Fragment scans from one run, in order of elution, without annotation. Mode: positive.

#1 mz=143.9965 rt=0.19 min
MZ	Rel. Int.
84.9596	100
122.0189	46
120.0234	39
97.0073	15
102.9699	15
121.9662	6
78.9971	5
120.9808	5
102.0127	2
102.9477	2

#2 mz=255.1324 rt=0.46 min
MZ	Rel. Int.
255.1314	100
156.0767	16
110.0708	12
84.0807	8
165.0027	8
84.9592	8
72.0811	8
209.1259	7
83.0055	6
79.1018	6
53.0160	5

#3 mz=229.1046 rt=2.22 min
MZ	Rel. Int.
229.1040	100
70.0654	12
86.0965	10
72.0809	6
109.0195	5
79.0086	5
72.9676	5

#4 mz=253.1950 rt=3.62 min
MZ	Rel. Int.
253.1939	100
105.0695	11
197.1322	11
183.1170	11
230.2488	7
93.0698	7
199.9178	7
126.9591	7
77.0356	6
58.9691	6
92.1289	6
114.0062	6

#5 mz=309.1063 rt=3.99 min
MZ	Rel. Int.
309.1062	100
159.0389	21
291.0963	3
216.1017	1
271.1093	1

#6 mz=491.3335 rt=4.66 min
MZ	Rel. Int.
491.3326	100
473.2994	17
84.0807	8
130.0867	5
182.9267	5

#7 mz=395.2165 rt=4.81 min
MZ	Rel. Int.
395.2154	100
62.9820	39
320.3777	5
147.1167	5

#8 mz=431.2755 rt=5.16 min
MZ	Rel. Int.
431.2801	100
413.2628	6
413.3110	6
159.1166	4
95.0857	3
390.3286	3

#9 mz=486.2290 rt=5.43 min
MZ	Rel. Int.
445.2013	100
463.2115	11

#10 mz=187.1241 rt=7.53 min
MZ	Rel. Int.
187.1225	100
88.0215	32
122.9648	17
83.0856	7
104.0864	3

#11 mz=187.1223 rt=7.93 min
MZ	Rel. Int.
187.1225	100
88.0213	25
122.9644	13
145.1013	4
83.0855	3

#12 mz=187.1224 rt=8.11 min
MZ	Rel. Int.
187.1223	100
88.0214	18
122.9638	12

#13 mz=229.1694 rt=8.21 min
MZ	Rel. Int.
229.1692	100
179.8055	3

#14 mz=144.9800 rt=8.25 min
MZ	Rel. Int.
121.9659	100
62.9293	18
103.9553	14
144.9815	5

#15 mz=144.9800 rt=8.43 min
MZ	Rel. Int.
121.9659	100
62.9293	21
103.9554	12
144.9818	4

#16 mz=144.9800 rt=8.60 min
MZ	Rel. Int.
121.9659	100
62.9293	21
103.9554	14
144.9821	5
120.9648	2

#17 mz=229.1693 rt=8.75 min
MZ	Rel. Int.
229.1691	100
60.9158	2

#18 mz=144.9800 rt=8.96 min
MZ	Rel. Int.
121.9659	100
62.9293	19
103.9554	12
144.9819	5
120.9643	3

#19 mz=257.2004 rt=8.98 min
MZ	Rel. Int.
257.2007	100
87.9771	9
173.9890	6
49.9997	4

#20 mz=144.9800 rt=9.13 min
MZ	Rel. Int.
121.9659	100
62.9293	18
103.9553	13
120.9647	3
144.9814	3

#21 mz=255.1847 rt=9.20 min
MZ	Rel. Int.
255.1845	100
137.9134	4
116.8527	4

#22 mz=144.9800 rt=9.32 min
MZ	Rel. Int.
121.9659	100
62.9293	18
103.9554	13
144.9818	3
120.9648	2

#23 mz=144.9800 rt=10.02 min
MZ	Rel. Int.
121.9659	100
62.9294	18
103.9554	12
144.9822	4

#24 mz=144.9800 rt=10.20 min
MZ	Rel. Int.
121.9659	100
62.9293	18
103.9553	12
144.9819	6
120.9647	2

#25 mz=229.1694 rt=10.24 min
MZ	Rel. Int.
229.1693	100
133.2085	4
62.0153	3

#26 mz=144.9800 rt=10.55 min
MZ	Rel. Int.
121.9659	100
62.9293	22
103.9554	16
144.9821	4
120.9646	2

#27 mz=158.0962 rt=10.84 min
MZ	Rel. Int.
158.0962	100
90.9764	26
102.0912	5
64.9353	3

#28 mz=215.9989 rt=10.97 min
MZ	Rel. Int.
87.9767	100
173.9883	24

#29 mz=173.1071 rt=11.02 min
MZ	Rel. Int.
173.1065	100
157.0880	2

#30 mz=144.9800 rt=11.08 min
MZ	Rel. Int.
121.9659	100
62.9293	17
103.9554	14
144.9816	4

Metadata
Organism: Rattus
Instrument: Q Exactive
Preparation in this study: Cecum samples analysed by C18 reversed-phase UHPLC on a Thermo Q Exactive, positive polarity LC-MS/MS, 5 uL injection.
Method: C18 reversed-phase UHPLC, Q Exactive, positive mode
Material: cecum
Data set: SEED - Rat Cecum
